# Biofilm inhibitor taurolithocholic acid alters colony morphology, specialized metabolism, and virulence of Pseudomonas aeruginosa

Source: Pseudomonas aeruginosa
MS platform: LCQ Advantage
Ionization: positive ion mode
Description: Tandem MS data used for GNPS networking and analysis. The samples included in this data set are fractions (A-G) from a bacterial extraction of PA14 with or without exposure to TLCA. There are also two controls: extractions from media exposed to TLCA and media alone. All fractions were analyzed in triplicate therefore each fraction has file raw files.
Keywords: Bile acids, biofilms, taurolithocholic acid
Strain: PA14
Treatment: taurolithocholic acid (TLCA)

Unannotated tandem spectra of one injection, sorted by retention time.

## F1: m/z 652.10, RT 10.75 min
strong (>30%): 313.88 617.09 634.11
medium (5-30%): 338.97 418.84 427.07 451.58 487.94 634.96 651.79
weak (<5%): 327.89

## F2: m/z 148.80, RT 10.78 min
strong (>30%): 116.51 134.33 148.79
medium (5-30%): 68.59 117.19 129.61 130.84 138.66

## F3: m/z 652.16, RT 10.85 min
strong (>30%): 313.79 634.11 635.00
medium (5-30%): 418.83 426.91 598.83 617.02 652.12

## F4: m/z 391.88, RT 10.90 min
strong (>30%): 148.87 166.64 260.40 278.60
medium (5-30%): 244.68 279.78

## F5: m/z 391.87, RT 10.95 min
strong (>30%): 148.86 166.65 260.33 278.65
medium (5-30%): 279.59

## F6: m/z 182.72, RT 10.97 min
strong (>30%): 154.65
medium (5-30%): 126.63 182.81

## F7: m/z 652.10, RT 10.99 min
strong (>30%): 313.87 426.90 616.93 634.16 635.03
medium (5-30%): 303.92 524.12
weak (<5%): 487.59

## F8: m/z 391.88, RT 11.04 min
strong (>30%): 148.84 166.63 260.28 278.61
medium (5-30%): 149.82 279.62
weak (<5%): 382.03

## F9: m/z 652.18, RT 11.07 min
strong (>30%): 313.94 426.96 617.07 634.14 635.09
medium (5-30%): 338.78 487.89 598.99 652.07
weak (<5%): 550.91 573.03 589.00

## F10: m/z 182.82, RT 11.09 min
strong (>30%): 154.66
medium (5-30%): 126.61 182.67

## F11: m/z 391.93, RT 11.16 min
strong (>30%): 148.86 166.67 260.41 278.66
medium (5-30%): 112.21 149.93 259.67 279.62
weak (<5%): 244.79

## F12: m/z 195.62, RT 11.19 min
strong (>30%): 163.50 176.75 181.46
medium (5-30%): 88.84 95.11 132.67 148.95 162.38 166.76 178.19 180.53 186.31 195.84
weak (<5%): 159.52

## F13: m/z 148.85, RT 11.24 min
strong (>30%): 116.40 134.29 148.88
medium (5-30%): 72.66 102.60 120.74 130.66

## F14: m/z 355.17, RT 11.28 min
strong (>30%): 208.75 268.62 281.03 281.93 284.02 285.45 331.40 336.77 345.91
medium (5-30%): 184.58 284.67 311.99 324.53 325.88

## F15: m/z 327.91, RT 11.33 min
strong (>30%): 210.59
medium (5-30%): 182.62 204.78 214.83 290.92 298.67 309.90 317.93 319.80 328.02
weak (<5%): 286.50

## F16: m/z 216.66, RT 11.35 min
strong (>30%): 169.51 190.40 198.73 216.62
medium (5-30%): 69.57 102.26 106.53 127.87 128.86 144.03 148.56 154.84 197.76 199.52 202.74 207.60

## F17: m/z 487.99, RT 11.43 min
strong (>30%): 243.96 244.80 340.85 488.06
medium (5-30%): 146.78 211.99 216.48 325.67 341.73 345.42 354.30 418.54 443.16 481.38
weak (<5%): 318.55

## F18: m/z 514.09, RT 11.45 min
strong (>30%): 382.97 414.93 513.98
medium (5-30%): 354.79 400.81 495.53 496.19
weak (<5%): 196.72 283.87 317.87 396.75 416.05 439.09 468.12 477.62 489.96

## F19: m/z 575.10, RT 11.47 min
strong (>30%): 330.82 575.07
medium (5-30%): 216.80 244.65 312.69 342.12 428.00 429.17 469.99 526.02 556.93 558.12 566.39
weak (<5%): 332.10 385.85 471.07 543.49 554.03

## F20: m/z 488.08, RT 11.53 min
strong (>30%): 243.89 244.84 340.94 487.92
medium (5-30%): 146.28 216.57 342.03 373.40 436.87 456.54
weak (<5%): 146.90 301.84 343.92 357.49 359.48 439.22

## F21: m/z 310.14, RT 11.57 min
strong (>30%): 103.60 228.83 285.89 286.51 301.59
medium (5-30%): 129.57 146.71 200.66 202.78 227.97 244.39 250.69 291.96 294.15 295.42 300.53 304.46 310.01

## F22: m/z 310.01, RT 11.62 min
strong (>30%): 103.62 228.90 244.25 245.00 285.98 301.45
medium (5-30%): 126.87 180.81 200.75 225.89 271.80 277.84 279.61 288.07 291.43 298.89 307.81 309.71

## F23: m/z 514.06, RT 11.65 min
strong (>30%): 382.90 514.00
medium (5-30%): 317.65 354.95 400.81 414.88 495.93
weak (<5%): 186.60 396.88

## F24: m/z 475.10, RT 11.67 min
strong (>30%): 278.80 359.86 474.77
medium (5-30%): 196.60 215.97 260.74 351.87 375.85 380.40 410.64 462.59
weak (<5%): 358.10 366.38 407.53

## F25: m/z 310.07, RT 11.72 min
strong (>30%): 103.67 228.84 244.31 286.14 301.49
medium (5-30%): 114.56 128.84 146.79 181.02 200.71 245.03 309.77
weak (<5%): 129.83 252.27

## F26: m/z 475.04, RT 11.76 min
strong (>30%): 278.85 359.85 474.98
medium (5-30%): 135.72 196.66 375.89
weak (<5%): 351.67 446.52

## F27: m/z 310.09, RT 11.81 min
strong (>30%): 103.69 228.81 244.59 286.11 301.34
medium (5-30%): 116.75 125.63 128.81 131.62 147.04 181.04 200.65 225.93 229.74 243.86 300.22 302.11 310.26

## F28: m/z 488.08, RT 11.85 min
strong (>30%): 243.78 244.75 340.88 487.99
medium (5-30%): 146.81 216.68 242.48 269.86 315.72 319.66 341.90 397.47 432.39 434.51 442.47 459.95 470.20
weak (<5%): 458.85

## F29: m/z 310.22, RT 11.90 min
strong (>30%): 103.64 228.79 244.60 286.02 301.62
medium (5-30%): 146.80 181.06 200.66 300.59
weak (<5%): 226.03 243.66 288.56

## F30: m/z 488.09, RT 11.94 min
strong (>30%): 243.90 244.75 340.83 341.80 487.83
medium (5-30%): 146.87 196.21 216.70 309.75 348.57 373.95 391.69 451.65

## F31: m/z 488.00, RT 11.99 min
strong (>30%): 243.84 244.66 340.93 488.07
medium (5-30%): 146.75 215.91 226.69 313.48 338.89 341.77 346.95 357.90 375.02 414.01 470.70

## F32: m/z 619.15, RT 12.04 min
strong (>30%): 601.11 619.07
medium (5-30%): 375.96 391.02
weak (<5%): 243.94 373.06

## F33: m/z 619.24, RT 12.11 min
strong (>30%): 601.10 619.07
medium (5-30%): 390.98
weak (<5%): 375.96 490.88

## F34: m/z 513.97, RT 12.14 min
strong (>30%): 382.90 414.92 514.00
medium (5-30%): 400.96 495.97
weak (<5%): 186.49 286.10 354.68 396.80 477.88 493.24

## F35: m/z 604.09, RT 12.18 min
strong (>30%): 488.97 604.04
medium (5-30%): 359.90 460.96

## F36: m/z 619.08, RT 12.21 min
strong (>30%): 601.06 619.07
medium (5-30%): 376.03 390.97
weak (<5%): 243.95 373.09

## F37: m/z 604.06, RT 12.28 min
strong (>30%): 488.99 604.05
medium (5-30%): 359.87
weak (<5%): 461.03 586.02

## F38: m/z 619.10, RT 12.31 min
strong (>30%): 390.98 601.11 619.09
medium (5-30%): 243.84 375.95 490.84
weak (<5%): 472.92

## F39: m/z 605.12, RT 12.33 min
strong (>30%): 488.96 490.06 605.12
medium (5-30%): 343.91
weak (<5%): 360.69 461.68

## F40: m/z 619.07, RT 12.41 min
strong (>30%): 390.96 601.02 619.11
medium (5-30%): 373.08 375.94 490.91
weak (<5%): 243.84

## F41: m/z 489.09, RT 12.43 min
strong (>30%): 243.75 278.88 373.87 435.60 489.14
medium (5-30%): 196.47 244.89 245.70 323.61 341.96 346.04 346.69 376.21 391.95 401.83 439.03 448.47 471.25

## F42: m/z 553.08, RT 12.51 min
strong (>30%): 243.84 342.82 553.05
medium (5-30%): 210.74 309.87 324.82 325.80 439.97 507.87 536.06
weak (<5%): 211.73 378.86 406.92 412.62 423.10 425.05 475.14 522.51

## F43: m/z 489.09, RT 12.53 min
strong (>30%): 243.88 278.75 340.74 373.77 488.94
medium (5-30%): 135.79 146.92 217.34 226.89 239.77 244.84 260.70 261.88 279.97 341.77 375.72 439.74 479.77

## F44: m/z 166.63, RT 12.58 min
strong (>30%): 104.84 148.48 152.42
medium (5-30%): 105.86 119.75 120.54 122.62 124.28 130.45 132.55 134.63 138.47 151.39 153.50 166.77

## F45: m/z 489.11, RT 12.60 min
strong (>30%): 278.88 373.82 489.02
medium (5-30%): 210.90 243.94 244.82 342.17 375.86 407.45 487.42
weak (<5%): 340.51 418.75 469.82

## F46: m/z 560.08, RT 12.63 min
strong (>30%): 391.91
medium (5-30%): 244.83 315.80 560.05
weak (<5%): 541.91

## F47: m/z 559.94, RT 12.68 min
strong (>30%): 391.91
medium (5-30%): 244.84 315.86 412.87 541.95 560.09

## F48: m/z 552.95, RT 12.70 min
strong (>30%): 243.82 324.85 342.91 553.02
medium (5-30%): 210.94 211.65 306.68 325.90 422.63 439.86 534.92 535.92 538.66
weak (<5%): 308.89 517.92 530.58

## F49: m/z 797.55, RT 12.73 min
strong (>30%): 252.81 581.15 634.62 789.24 797.24
medium (5-30%): 398.90 543.53 699.21
weak (<5%): 610.33

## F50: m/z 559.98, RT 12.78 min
strong (>30%): 244.85 391.94
medium (5-30%): 315.89 391.33 488.93 542.05 560.02

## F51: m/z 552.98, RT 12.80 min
strong (>30%): 324.86 342.94 552.98
medium (5-30%): 211.70 243.84 325.82 404.84 421.68 439.91 535.21 536.13 546.37
weak (<5%): 308.70 425.95 465.57 512.31 544.19

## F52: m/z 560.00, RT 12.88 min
strong (>30%): 391.92
medium (5-30%): 244.82 315.84 488.80 541.99 559.93
weak (<5%): 412.95

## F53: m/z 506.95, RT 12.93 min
strong (>30%): 391.90 443.03 488.91 506.85
medium (5-30%): 212.58 260.84 290.94 373.86 394.67 397.94 418.77 469.01 475.72
weak (<5%): 244.88 312.99

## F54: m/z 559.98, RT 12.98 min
strong (>30%): 391.90
medium (5-30%): 244.83 315.86 541.93 560.00

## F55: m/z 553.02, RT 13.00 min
strong (>30%): 324.89 342.83 553.09
medium (5-30%): 211.75 308.76 325.86 439.88 534.97 535.94
weak (<5%): 210.95 228.82 306.97 421.95

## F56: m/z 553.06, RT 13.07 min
strong (>30%): 324.90 342.87 553.07
medium (5-30%): 325.80 439.93 535.94
weak (<5%): 210.67 211.68 266.73 306.88 308.97 384.29 535.02

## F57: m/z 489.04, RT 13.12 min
strong (>30%): 278.77 373.91 488.98
medium (5-30%): 210.64 243.70 260.81 373.25 375.83 391.99
weak (<5%): 261.70

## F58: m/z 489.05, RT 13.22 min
strong (>30%): 278.82 373.86 488.94
medium (5-30%): 210.71 261.84 375.81
weak (<5%): 260.58

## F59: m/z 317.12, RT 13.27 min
strong (>30%): 243.78 293.58
medium (5-30%): 103.58 131.35 200.67 214.50 223.23 242.61 255.87 271.77 278.54 284.17 294.96 301.01 306.93 308.59 309.35 317.43

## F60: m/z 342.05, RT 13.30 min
strong (>30%): 210.71 228.90
medium (5-30%): 182.48 341.91
weak (<5%): 270.03 323.90

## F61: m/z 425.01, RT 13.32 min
strong (>30%): 309.81
medium (5-30%): 196.82 210.70 214.73 281.31 309.09 325.86 424.97
weak (<5%): 324.94 407.14 419.01

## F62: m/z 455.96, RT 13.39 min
strong (>30%): 196.74 242.15 242.82 259.90 307.13 343.15 356.76 416.92 421.61 437.98 445.18 456.02
medium (5-30%): 168.77 245.77 324.80 363.97 409.97 451.95

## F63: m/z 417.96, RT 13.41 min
strong (>30%): 301.82
medium (5-30%): 262.89 302.80

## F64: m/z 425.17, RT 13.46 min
strong (>30%): 309.86 424.94
medium (5-30%): 210.78 214.81 325.72
weak (<5%): 309.18 377.02 405.05

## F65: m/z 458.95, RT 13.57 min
strong (>30%): 359.93
medium (5-30%): 196.73 262.85 458.98
weak (<5%): 293.96

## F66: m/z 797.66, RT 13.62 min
strong (>30%): 337.12 359.70 455.08 488.05 503.86 638.45 673.90 678.02 682.14 753.16 766.37 780.11
medium (5-30%): 425.28 535.71 554.01 563.06 658.26 701.09

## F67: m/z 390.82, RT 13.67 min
strong (>30%): 148.87 166.64 278.69 381.71
medium (5-30%): 259.65 260.41 380.79
weak (<5%): 277.94

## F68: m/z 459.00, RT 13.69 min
strong (>30%): 196.70 262.87 359.94
medium (5-30%): 459.04

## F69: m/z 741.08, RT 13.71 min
strong (>30%): 512.05 724.14 741.16
medium (5-30%): 484.07 497.00 723.27
weak (<5%): 229.88 364.90 594.09 609.20 627.10

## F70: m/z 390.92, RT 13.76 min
strong (>30%): 148.85 166.66 278.70 381.75
medium (5-30%): 260.44 333.33 380.87
weak (<5%): 277.88

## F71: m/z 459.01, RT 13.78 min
strong (>30%): 196.72 262.87 359.96
medium (5-30%): 293.83 459.00

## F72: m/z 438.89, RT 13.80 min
strong (>30%): 210.75 325.92
medium (5-30%): 182.64 228.83 323.83 421.07 439.02

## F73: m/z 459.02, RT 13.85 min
strong (>30%): 262.85 359.94
medium (5-30%): 168.75 196.71 459.01
weak (<5%): 293.73

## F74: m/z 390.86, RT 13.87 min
strong (>30%): 148.88 166.64 278.69
medium (5-30%): 112.38 260.40 380.83 381.71
weak (<5%): 333.44
